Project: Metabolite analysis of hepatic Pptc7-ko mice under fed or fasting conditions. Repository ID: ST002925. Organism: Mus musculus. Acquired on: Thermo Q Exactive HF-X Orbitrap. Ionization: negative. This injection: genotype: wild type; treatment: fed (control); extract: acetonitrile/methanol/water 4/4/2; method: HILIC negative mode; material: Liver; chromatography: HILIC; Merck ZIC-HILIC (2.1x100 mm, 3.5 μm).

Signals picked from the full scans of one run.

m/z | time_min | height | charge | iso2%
87.0078 | 22.20 | 1.1e6 | - | -
590.7613 | 22.21 | 9.5e5 | - | -
457.2301 | 22.21 | 9.2e5 | 1 | -
275.9305 | 22.22 | 5.2e6 | - | -
284.2678 | 22.22 | 4.2e6 | 1 | -
351.2211 | 22.22 | 3.1e6 | - | -
472.8257 | 22.22 | 1.1e6 | - | -
429.1983 | 22.22 | 1.1e6 | - | -
454.8148 | 22.22 | 1.1e6 | - | -
91.0292 | 22.22 | 9.4e5 | - | -
486.8024 | 22.22 | 6.9e5 | - | -
154.9672 | 22.22 | 6.5e5 | - | -
199.1700 | 22.23 | 3.7e6 | - | -
436.8579 | 22.23 | 3.4e6 | - | -
136.9904 | 22.23 | 2.7e6 | - | -
374.8403 | 22.23 | 1.3e6 | - | -
279.2330 | 22.23 | 1.1e6 | - | -
292.9825 | 22.23 | 7.8e5 | - | -
137.9857 | 22.24 | 1.6e6 | - | -
311.2634 | 22.24 | 6.9e5 | - | -
171.1385 | 22.24 | 6.5e5 | - | -
124.0065 | 22.25 | 2.6e6 | - | -
379.2525 | 22.25 | 2.0e6 | - | -
276.9307 | 22.25 | 1.1e6 | - | -
134.0464 | 22.26 | 1.0e6 | - | -
232.8568 | 22.26 | 1.0e6 | 1 | -
269.2125 | 22.26 | 7.7e5 | - | -
310.5472 | 22.27 | 1.7e6 | - | -
292.5671 | 22.27 | 1.6e6 | - | -
233.1588 | 22.27 | 1.3e6 | - | -
91.0292 | 22.27 | 1.0e6 | - | -
155.1282 | 22.28 | 7.2e5 | - | -
293.2220 | 22.28 | 6.7e5 | - | -
135.9702 | 22.29 | 2.8e6 | - | -
452.8724 | 22.29 | 1.0e6 | - | -
157.1227 | 22.29 | 9.5e5 | - | -
75.0078 | 22.30 | 7.3e5 | - | -
112.9847 | 22.31 | 4.6e6 | - | -
124.0065 | 22.31 | 2.5e6 | - | -
352.2239 | 22.31 | 6.6e5 | - | -
227.2017 | 22.34 | 1.3e6 | - | -
84.9502 | 22.35 | 4.5e6 | - | -
101.0599 | 22.35 | 1.5e6 | - | -
129.0913 | 22.35 | 8.0e5 | - | -
257.2393 | 22.36 | 7.5e5 | - | -
265.1479 | 22.36 | 6.4e5 | - | -
269.2489 | 22.37 | 9.0e5 | - | -
450.8348 | 22.37 | 7.5e5 | - | -
124.0008 | 22.38 | 2.6e6 | - | -
73.0285 | 22.40 | 3.8e6 | - | -
76.9691 | 22.40 | 1.2e6 | - | -
91.0292 | 22.40 | 1.1e6 | - | -
248.9733 | 22.43 | 3.2e6 | - | -
241.2173 | 22.45 | 7.9e5 | - | -
281.2487 | 22.46 | 2.5e6 | - | -
91.0292 | 22.46 | 1.1e6 | - | -
84.9503 | 22.47 | 4.3e6 | - | -
253.2175 | 22.47 | 8.6e5 | - | -
232.9864 | 22.47 | 7.3e5 | - | -
73.0285 | 22.49 | 3.5e6 | - | -
232.6942 | 22.49 | 2.4e6 | - | -
233.1522 | 22.49 | 1.8e6 | - | -
154.8759 | 22.49 | 1.4e6 | - | -
155.1245 | 22.49 | 9.3e5 | - | -
293.2125 | 22.49 | 8.8e5 | 1 | -
172.8098 | 22.49 | 6.7e5 | - | -
83.0241 | 22.50 | 6.7e5 | - | -
85.0034 | 22.52 | 1.6e6 | - | -
93.0085 | 22.52 | 1.4e6 | - | -
135.9702 | 22.54 | 3.0e6 | - | -
91.0292 | 22.55 | 1.1e6 | - | -
232.9888 | 22.55 | 8.0e5 | - | -
85.0034 | 22.58 | 1.4e6 | - | -
73.0285 | 22.59 | 3.1e6 | - | -
91.0292 | 22.61 | 1.2e6 | - | -
232.8567 | 22.63 | 7.0e5 | - | -
314.8736 | 22.66 | 3.3e6 | - | -
76.9691 | 22.68 | 7.8e5 | - | -
117.9278 | 22.72 | 8.7e5 | - | -
140.9076 | 22.72 | 7.5e5 | - | -
116.9716 | 22.72 | 7.1e5 | - | -
114.9354 | 22.73 | 3.1e6 | - | -
332.8842 | 22.76 | 3.1e6 | - | -
365.2674 | 22.77 | 8.7e5 | - | -
124.0008 | 22.80 | 3.3e6 | - | -
146.8496 | 22.80 | 6.8e5 | - | -
141.1234 | 22.80 | 6.4e5 | - | -
337.2363 | 22.82 | 1.4e6 | - | -
375.8943 | 22.83 | 1.7e6 | - | -
594.7879 | 22.83 | 1.4e6 | - | -
534.8210 | 22.83 | 1.0e6 | 1 | 22
231.9434 | 22.83 | 7.0e5 | - | -
374.9488 | 22.83 | 6.7e5 | - | -
333.8839 | 22.85 | 6.6e5 | - | -
223.0199 | 22.87 | 3.1e6 | - | -
243.8993 | 22.87 | 6.5e5 | - | -
148.9695 | 22.88 | 8.6e5 | - | -
136.9905 | 22.89 | 1.7e6 | - | -
73.0285 | 22.89 | 1.6e6 | - | -
254.9611 | 22.90 | 3.5e6 | - | -
